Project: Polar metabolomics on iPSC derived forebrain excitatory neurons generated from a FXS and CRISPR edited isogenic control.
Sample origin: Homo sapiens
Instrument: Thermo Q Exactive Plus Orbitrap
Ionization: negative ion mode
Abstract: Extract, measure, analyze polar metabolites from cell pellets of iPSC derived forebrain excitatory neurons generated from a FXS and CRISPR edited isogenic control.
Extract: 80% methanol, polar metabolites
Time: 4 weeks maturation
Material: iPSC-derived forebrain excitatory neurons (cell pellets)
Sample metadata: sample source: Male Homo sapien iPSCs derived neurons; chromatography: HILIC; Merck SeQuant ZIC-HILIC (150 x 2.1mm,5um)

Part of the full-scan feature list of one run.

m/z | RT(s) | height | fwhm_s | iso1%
185.118 | 787 | 3.3e4 | 12 | -
122.054 | 788 | 4.4e4 | 12 | -
192.022 | 788 | 3.9e4 | 13 | -
90.932 | 791 | 4.6e4 | 33 | -
119.060 | 792 | 1.4e5 | 112 | -
180.041 | 792 | 5.4e4 | 30 | -
188.082 | 792 | 5.3e4 | 16 | -
145.040 | 792 | 3.9e4 | 10 | -
213.186 | 792 | 3.6e4 | 15 | -
189.089 | 792 | 3.4e4 | 12 | -
198.042 | 792 | 3.4e4 | 6 | -
185.083 | 794 | 1.7e5 | 136 | -
212.094 | 794 | 1.5e5 | 112 | -
174.078 | 794 | 1.4e5 | 100 | -
169.051 | 794 | 1.4e5 | 100 | -
255.100 | 794 | 1.3e5 | 9 | -
203.093 | 794 | 1.2e5 | 167 | -
182.046 | 794 | 9.4e4 | 110 | -
240.089 | 794 | 9.2e4 | 55 | -
172.070 | 794 | 6.3e4 | 87 | -
95.060 | 794 | 6.1e4 | 17 | -
181.051 | 794 | 5.8e4 | 7 | -
214.109 | 794 | 4.6e4 | 9 | -
227.094 | 794 | 4.5e4 | 7 | -
186.041 | 794 | 4.5e4 | 22 | -
137.054 | 794 | 4.4e4 | 23 | -
127.014 | 794 | 4.3e4 | 6 | -
93.019 | 794 | 4.2e4 | 6 | -
112.003 | 794 | 3.8e4 | 10 | -
131.081 | 795 | 2.2e5 | 22 | -
147.055 | 795 | 8.7e4 | 115 | -
293.064 | 795 | 7.2e4 | 17 | -
216.052 | 795 | 5.1e4 | 26 | -
195.085 | 795 | 4.5e4 | 15 | -
158.126 | 795 | 4.0e4 | 28 | -
158.046 | 797 | 2.4e5 | 100 | -
184.062 | 797 | 2.4e5 | 113 | -
190.073 | 797 | 2.3e5 | 136 | -
120.019 | 797 | 2.2e5 | 106 | -
117.020 | 797 | 2.2e5 | 9 | -
